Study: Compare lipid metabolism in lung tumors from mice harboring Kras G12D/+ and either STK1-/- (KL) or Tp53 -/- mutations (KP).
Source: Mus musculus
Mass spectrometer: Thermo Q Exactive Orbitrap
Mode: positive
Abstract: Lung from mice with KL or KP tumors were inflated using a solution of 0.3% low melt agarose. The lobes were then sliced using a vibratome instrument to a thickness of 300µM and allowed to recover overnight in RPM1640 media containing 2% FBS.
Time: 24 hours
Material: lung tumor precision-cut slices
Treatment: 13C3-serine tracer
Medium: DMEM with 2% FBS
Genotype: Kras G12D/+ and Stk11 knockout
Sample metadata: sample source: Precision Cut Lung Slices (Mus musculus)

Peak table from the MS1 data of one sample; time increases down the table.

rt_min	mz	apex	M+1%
12.03	1498.126	2.4e6	105
12.03	750.543	2.1e6	64
12.03	1556.067	1.3e6	-
12.03	577.519	8.6e5	-
12.04	1550.110	6.2e6	84
12.04	704.522	4.5e6	38
12.04	719.605	4.0e6	41
12.04	1532.067	2.7e6	104
12.04	859.652	2.0e6	52
12.04	1462.122	2.0e6	73
12.04	522.597	1.9e6	41
12.04	868.642	1.8e6	65
12.04	895.757	1.6e6	69
12.04	843.585	1.6e6	-
12.04	994.787	1.3e6	62
12.04	813.546	1.2e6	76
12.04	627.535	9.0e5	-
12.04	714.619	5.1e6	62
12.04	1476.135	5.1e6	84
12.04	846.754	3.3e6	69
12.04	1512.100	2.0e6	111
12.04	754.537	1.9e6	-
12.04	788.520	1.8e6	63
12.04	970.785	1.1e6	-
12.04	839.557	9.2e5	-
12.05	774.543	3.1e6	62
12.05	836.544	1.6e6	70
12.05	848.616	1.1e6	-
12.05	778.539	9.9e5	-
12.06	1548.140	3.1e6	104
12.06	920.769	2.8e6	93
12.06	780.590	2.2e6	67
12.06	1523.127	2.1e6	-
12.06	807.636	2.0e6	-
12.06	816.553	1.8e6	-
12.06	1571.171	1.7e6	-
12.06	818.605	1.7e6	54
12.06	1437.143	1.5e6	-
12.06	1435.130	1.4e6	-
12.06	826.595	1.2e6	-
12.06	1580.151	1.2e6	105
12.06	657.235	9.9e5	-
12.07	1574.154	4.8e6	129
12.07	768.591	3.6e6	-
12.07	1508.141	2.9e6	88
12.07	1598.153	2.6e6	63
12.07	1573.141	2.0e6	-
12.07	750.598	1.4e6	-
12.07	586.523	7.3e5	-
12.08	1476.096	5.9e6	65
12.08	1440.100	3.1e6	84
12.08	1450.083	2.0e6	54
12.08	1426.120	2.0e6	76
12.08	1496.145	9.0e5	-
12.09	1465.170	5.9e6	85
12.09	1408.075	3.8e6	83
12.14	769.584	9.3e5	-
12.17	1496.049	2.8e6	116
12.17	1532.151	2.4e6	-
12.17	1438.121	1.9e6	63
12.17	795.600	3.1e6	-
12.17	1514.098	2.7e6	68
12.17	743.541	2.1e6	-
12.17	798.589	1.8e6	-
12.17	676.529	1.2e6	-
12.18	1426.085	3.4e6	70
12.18	770.510	1.6e6	-
12.19	704.559	4.5e6	59
12.19	1507.150	3.0e6	-
12.19	794.627	2.7e6	-
12.19	607.509	9.8e5	-
12.20	754.538	4.6e6	42
12.20	1440.138	1.7e6	-
12.20	1558.160	1.1e6	109
12.21	816.589	6.2e6	49
12.21	746.509	2.7e6	51
12.21	1534.160	2.3e6	129
12.21	1532.103	1.1e6	-
12.22	583.508	3.8e6	37
12.22	1550.152	2.8e6	87
12.22	774.592	2.1e6	-
12.22	1561.177	2.1e6	-
12.22	767.680	2.1e6	-
12.22	1506.091	1.2e6	123
12.23	1434.090	4.1e6	66
12.23	1498.060	2.7e6	97
12.23	1512.174	1.4e6	125
12.24	1493.120	5.0e6	-
12.24	1462.111	4.7e6	-
12.24	571.579	2.7e6	45
12.24	1424.048	2.5e6	114
12.24	553.568	3.1e6	52
12.24	1567.150	1.2e6	-
12.25	1534.120	5.7e6	84
12.25	1451.064	4.6e6	37
12.26	730.538	1.4e6	-
12.27	1493.135	3.6e6	-
12.27	729.552	3.0e6	-
12.27	1463.119	3.0e6	39
12.27	1466.157	1.8e6	-
12.27	823.603	1.3e6	-
12.27	1427.064	7.1e5	-
12.28	1578.183	3.7e6	88
12.28	704.578	1.2e6	-
12.28	546.524	8.2e5	-
12.29	585.524	2.1e6	57
12.30	1442.059	3.3e6	88
12.30	578.522	1.5e6	-
12.31	1476.076	4.0e6	73
12.31	1537.139	2.8e6	-
12.31	1472.101	1.5e6	-
12.31	1467.064	9.3e5	-
12.31	840.575	7.1e5	-
12.31	557.497	6.8e5	-
12.31	1452.105	3.9e6	101
12.31	521.456	3.3e6	-
12.31	820.738	2.9e6	58
12.31	822.601	2.1e6	-
12.31	1474.115	7.2e5	-
12.32	1482.148	4.5e6	82
12.32	947.780	4.0e6	-
12.32	577.519	3.8e6	-
12.32	1468.075	3.2e6	116
12.32	1500.080	3.0e6	80
12.32	730.575	2.7e6	-
12.32	772.524	2.6e6	57
12.32	797.589	1.8e6	-
12.32	717.526	1.5e6	-
12.32	1436.068	1.4e6	-
12.32	722.511	9.0e5	-
12.33	740.522	4.9e6	-
12.33	556.493	2.2e6	-
12.33	688.527	1.4e6	53
12.33	704.525	1.1e6	-
12.34	807.573	5.4e6	-
12.34	1513.136	4.4e6	46
12.34	609.524	1.6e6	-
12.34	522.460	1.5e6	-
12.34	1498.118	1.4e6	-
12.34	780.554	1.3e6	71
12.34	704.559	9.6e5	-
12.35	1603.191	2.0e6	-
12.35	870.658	1.5e6	-
12.35	994.786	1.4e6	83
12.35	708.545	1.1e6	-
12.35	1485.158	9.0e5	-
12.36	732.590	5.8e6	57
12.36	1628.201	4.7e6	101
12.36	861.668	3.5e6	53
12.36	1582.174	3.1e6	-
12.36	1584.138	2.7e6	125
12.36	741.526	2.4e6	-
12.36	1563.206	1.8e6	105
12.36	1584.188	1.4e6	-
12.36	1506.136	1.1e6	-
12.36	1473.107	1.0e6	-
12.36	1471.091	9.0e5	-
12.37	1580.199	3.1e6	87
12.37	802.625	1.6e6	-
12.37	690.543	8.3e5	-
12.37	1601.173	7.6e5	-
12.37	1583.126	7.4e5	-
12.38	812.655	6.6e6	-
12.38	1552.128	6.5e6	89
12.38	856.582	3.9e6	45
12.38	798.600	3.5e6	65
12.38	1544.103	3.4e6	66
12.38	838.613	2.9e6	-
12.38	1542.089	2.5e6	73
12.38	1558.121	2.1e6	100
12.38	680.525	1.5e6	50
12.38	1541.131	1.5e6	-
12.38	580.494	1.4e6	-
12.38	828.611	1.1e6	-
12.38	1637.226	1.0e6	113
12.38	611.540	9.3e5	-
12.38	1617.166	9.2e5	-
12.38	1541.079	8.2e5	-
12.38	630.509	5.6e6	45
12.38	1626.145	5.5e6	117
12.38	1526.114	5.3e6	119
12.38	745.621	4.9e6	48
12.38	1560.136	3.8e6	89
12.38	651.535	3.3e6	53
12.38	1587.155	2.8e6	58
12.38	804.591	2.6e6	41
12.38	800.559	2.4e6	-
12.38	796.632	2.1e6	-
12.38	782.606	2.0e6	46
12.38	1516.075	1.9e6	122
12.38	1592.161	1.9e6	105
12.38	814.535	1.7e6	-
12.38	1537.193	1.2e6	-
12.38	1511.086	1.1e6	-
12.38	852.743	9.6e5	-
12.38	613.483	8.7e5	-
12.38	910.821	6.8e5	-
12.39	1604.200	3.3e6	125
12.39	778.565	2.8e6	-
12.39	910.632	1.6e6	82
12.39	1530.134	1.4e6	-
12.40	1584.095	3.7e6	98
12.40	813.658	3.7e6	41
12.40	1518.088	3.0e6	-
12.40	1538.147	2.3e6	63
12.40	1583.180	2.2e6	-
12.40	1561.190	1.2e6	-
12.40	777.619	1.2e6	-
12.40	1505.130	1.2e6	-
12.41	832.583	6.6e6	56
12.41	1536.136	3.8e6	-
12.41	795.628	3.8e6	-
12.41	1613.225	1.3e6	106
12.41	1522.115	8.8e5	-
12.42	1311.851	1.8e6	65
12.43	1558.178	5.6e6	106
12.43	1552.170	5.3e6	70
12.43	790.612	3.3e6	-
12.43	781.594	2.2e6	-
12.43	806.606	1.7e6	-
12.44	1560.097	6.6e6	85
12.44	1466.153	4.2e6	83
12.44	1492.075	1.1e6	147
12.44	1497.104	9.5e5	-
12.45	1534.179	4.1e6	79
12.45	780.590	2.5e6	-
12.45	1519.092	2.4e6	71
12.45	1502.115	5.1e6	85
12.45	860.616	3.7e6	60
12.45	1495.092	1.6e6	-
12.45	1488.174	8.7e5	97
12.46	627.535	7.2e6	47
12.46	1515.110	2.0e6	101
12.46	589.483	1.3e6	-
12.46	1477.139	1.2e6	-
12.46	1527.221	1.2e6	-
12.46	1595.246	9.7e5	-
12.46	627.507	9.2e5	-
12.46	1445.116	7.5e5	-
12.47	1462.121	5.0e6	79
12.47	606.509	3.1e6	39
12.47	604.538	1.5e6	-
12.47	819.572	9.2e5	-
12.48	1512.096	6.4e6	113
12.48	740.557	4.8e6	50
12.48	1337.867	4.2e6	88
12.48	1532.149	1.4e6	-
12.48	1446.080	9.4e5	-
12.48	1525.139	8.9e5	-
12.48	807.609	8.2e5	-
12.48	814.661	6.9e5	-
12.49	1494.088	1.8e6	-
12.49	1468.167	1.5e6	-
12.49	1444.074	1.4e6	-
12.49	1476.136	1.1e6	-
12.49	1394.095	1.0e6	-
12.49	627.519	8.5e5	-
12.49	1442.096	8.1e5	135
12.50	886.632	3.3e6	73
12.50	603.535	2.7e6	-
12.50	844.585	2.2e6	55
12.50	818.569	1.3e6	-
12.50	1577.203	8.4e5	-
12.50	831.636	8.1e5	-
12.51	728.559	3.2e6	-
12.51	731.692	2.9e6	53
12.51	603.522	7.9e5	-
12.51	1478.114	6.4e5	-
12.52	790.536	4.1e6	41
12.52	1445.077	1.6e6	-
12.52	714.544	1.3e6	-
12.52	767.606	1.1e6	-
12.52	1649.226	9.2e5	-
12.52	1532.193	6.2e6	-
12.52	1554.188	5.0e6	85
12.52	1464.132	3.7e6	72
12.52	1471.134	1.3e6	-
12.52	1444.112	1.1e6	-
12.52	1606.168	1.1e6	-
12.52	772.641	1.0e6	-
12.52	765.525	9.3e5	-
12.52	565.483	8.8e5	-
12.53	656.525	7.2e6	41
12.53	782.606	4.0e6	-
12.53	537.535	2.8e6	-
12.53	778.565	1.6e6	-
12.53	798.583	1.3e6	-
12.53	1565.223	1.0e6	120
12.54	1396.111	1.9e6	-
12.54	653.551	1.4e6	59
12.54	1492.165	1.1e6	104
12.54	1529.233	1.0e6	123
12.55	1494.186	2.0e6	94
12.55	858.599	1.7e6	58
12.55	767.686	1.2e6	-
12.55	1564.120	1.1e6	-
12.55	1590.229	1.1e6	-
12.56	829.678	4.1e6	56
12.56	1512.136	2.5e6	95
12.56	771.636	2.0e6	-
12.56	783.609	1.9e6	-
12.56	1589.225	6.2e5	-
12.56	541.538	5.9e5	-
12.57	1480.166	6.1e6	89
12.57	678.544	6.0e6	54
12.57	1464.175	4.7e6	88
12.57	1499.214	3.8e6	73
12.57	970.719	3.7e6	58
12.57	778.626	2.9e6	-
12.57	816.551	1.7e6	-
12.57	1497.199	1.6e6	120
12.57	1468.130	1.4e6	-
12.57	861.668	1.1e6	-
12.57	1615.241	1.1e6	-
12.57	639.498	9.2e5	-
12.57	1134.788	9.1e5	-
12.57	551.504	7.6e5	-
12.57	1538.194	7.0e5	-
12.58	758.604	1.3e6	-
12.58	1446.126	1.2e6	-
12.58	813.547	1.1e6	-
12.58	1460.103	7.8e5	-
12.58	684.203	5.3e6	51
12.58	778.576	4.3e6	48
12.58	764.559	3.8e6	63
12.58	787.658	2.4e6	-
12.58	1514.194	2.3e6	73
12.58	1470.088	2.2e6	102
12.58	822.627	2.1e6	-
12.58	1497.106	1.6e6	61
12.58	1462.160	1.4e6	90
12.58	616.502	1.3e6	-
12.58	1446.087	1.2e6	70
12.58	742.539	8.5e5	-
12.58	1477.140	8.1e5	-
12.58	717.527	8.0e5	-
12.58	1591.231	6.8e5	-
12.59	872.761	6.2e6	27
12.59	1422.127	3.5e6	71
12.59	1580.203	1.6e6	-
12.59	1513.186	1.3e6	-
12.59	828.641	1.1e6	-
12.59	1539.202	7.6e5	-
12.60	802.574	2.7e6	-
12.60	561.524	2.5e6	56
12.60	1436.105	2.2e6	78
12.60	661.613	1.4e6	55
12.60	597.488	1.3e6	-
12.60	840.574	1.0e6	-
12.60	816.589	9.4e5	-
12.60	1512.179	7.8e5	-
12.60	1447.132	7.3e5	-
12.60	764.676	7.1e5	-
12.60	576.507	6.1e5	-
12.61	1404.080	3.6e6	82
12.61	1472.143	2.3e6	90
12.61	1496.103	2.0e6	-
12.61	1420.112	1.5e6	87
12.61	1502.154	7.3e5	-
12.61	687.629	7.0e5	-
12.61	850.653	6.9e5	-
12.62	1454.097	6.2e6	97
12.62	1466.187	4.9e6	65
12.62	813.770	3.1e6	48
12.62	1520.105	2.0e6	100
12.62	1490.189	1.4e6	105
12.62	852.743	1.3e6	54
12.62	1497.150	1.2e6	-
12.62	1495.093	1.1e6	-
12.62	1484.104	9.4e5	91
12.63	755.568	5.4e6	21
12.63	540.504	5.0e6	47
12.63	1504.113	4.9e6	98
12.63	575.541	3.4e6	44
12.63	1562.154	1.6e6	85
12.63	1313.868	1.1e6	88
12.63	716.560	9.6e5	-
12.63	1526.152	8.9e5	95
12.63	1476.077	8.6e5	88
12.63	748.640	7.9e5	-
12.63	1191.811	6.1e5	-
12.64	1533.201	3.1e6	46
12.64	1492.204	2.4e6	92
12.64	1540.206	1.7e6	88
12.64	1448.143	1.5e6	113
12.64	535.472	9.1e5	-
12.64	716.595	8.3e5	-
12.64	841.578	8.3e5	-
12.64	870.622	7.5e5	-
12.64	817.591	6.2e5	-
12.65	756.635	2.8e6	54
12.65	1499.162	2.5e6	46
12.65	591.499	2.2e6	-
12.65	1522.116	2.1e6	68
12.65	808.622	1.6e6	46
12.65	1472.099	1.5e6	58
12.65	552.635	9.9e5	-
12.65	913.651	8.0e5	-
12.65	570.509	7.7e5	-
12.65	839.554	7.4e5	-
